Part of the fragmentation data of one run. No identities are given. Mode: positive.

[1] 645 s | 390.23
{202.1737, 0.061}, {220.1277, 0.282}, {267.2663, 0.051}, {328.2262, 0.138}, {330.1656, 0.106}, {344.2073, 0.051}, {346.2490, 1.000}, {354.1669, 0.094}, {372.1816, 0.576}, {372.9967, 0.079}

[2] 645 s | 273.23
{128.0398, 0.698}, {182.1085, 0.120}, {214.1162, 0.297}, {224.2043, 0.070}, {226.9897, 0.197}, {229.1115, 0.127}, {237.1228, 0.076}, {245.1667, 0.096}, {255.1031, 1.000}, {256.1230, 0.182}

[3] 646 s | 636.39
{574.2143, 0.049}, {582.2573, 0.050}, {590.0541, 0.064}, {591.1751, 0.091}, {592.1989, 0.280}, {593.1371, 0.066}, {600.1413, 0.109}, {600.9765, 0.085}, {618.1194, 1.000}, {619.0578, 0.521}

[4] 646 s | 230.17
{160.0450, 0.063}, {173.8778, 0.107}, {184.0000, 0.103}, {187.0643, 0.069}, {187.8695, 0.146}, {198.0600, 0.106}, {202.0820, 0.560}, {211.9332, 1.000}, {213.1436, 0.433}, {214.9513, 0.130}

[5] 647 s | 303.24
{144.0657, 0.121}, {257.0828, 0.053}, {258.1205, 0.045}, {258.9995, 0.047}, {273.1603, 1.000}, {285.1478, 0.550}, {286.1107, 0.156}

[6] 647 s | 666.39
{366.9499, 0.044}, {539.2213, 0.046}, {605.1584, 0.041}, {622.3221, 0.127}, {623.2249, 0.080}, {630.1325, 0.063}, {631.1789, 0.106}, {648.1779, 0.619}, {649.2079, 1.000}, {656.9073, 0.082}

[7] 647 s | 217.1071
{110.8957, 0.140}, {154.9359, 0.721}, {161.0032, 0.081}, {171.0616, 0.155}, {172.9808, 0.665}, {175.0839, 0.103}, {189.1137, 0.154}, {199.0781, 1.000}, {199.9610, 0.115}, {202.1563, 0.044}

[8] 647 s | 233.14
{215.0044, 0.198}, {215.9610, 1.000}

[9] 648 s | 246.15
{200.0064, 0.048}, {203.9698, 0.046}, {214.1519, 0.046}, {215.0612, 1.000}, {218.0453, 0.091}, {228.0741, 0.458}, {229.0689, 0.070}

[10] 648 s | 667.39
{605.2634, 0.116}, {606.1298, 0.057}, {619.1228, 0.044}, {623.2634, 0.203}, {631.2847, 0.165}, {632.1526, 0.078}, {635.0326, 0.053}, {649.1819, 1.000}, {650.1880, 0.872}, {658.5992, 0.055}

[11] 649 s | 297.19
{109.0621, 0.076}, {173.0816, 0.068}, {237.1554, 0.227}, {251.0679, 0.158}, {253.1976, 0.075}, {260.9304, 0.076}, {269.1448, 0.098}, {278.2098, 0.174}, {279.0514, 1.000}, {280.1996, 0.113}

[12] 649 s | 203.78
{125.8796, 0.273}, {160.0357, 0.205}, {161.1422, 0.100}, {162.0659, 0.175}, {168.0411, 0.245}, {175.0280, 0.230}, {176.0796, 0.164}, {184.9769, 0.483}, {185.9067, 1.000}, {186.9935, 0.145}

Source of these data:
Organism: Spheciospongia vesparium
Acquired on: 7T LTQ FT Ultra, Thermo Fisher Scientific
Method: reverse phase LC, positive ESI, FT-ICR
Setting: near-shore hard bottom reef
Material: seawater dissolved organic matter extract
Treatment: inhalant reef water
Dataset: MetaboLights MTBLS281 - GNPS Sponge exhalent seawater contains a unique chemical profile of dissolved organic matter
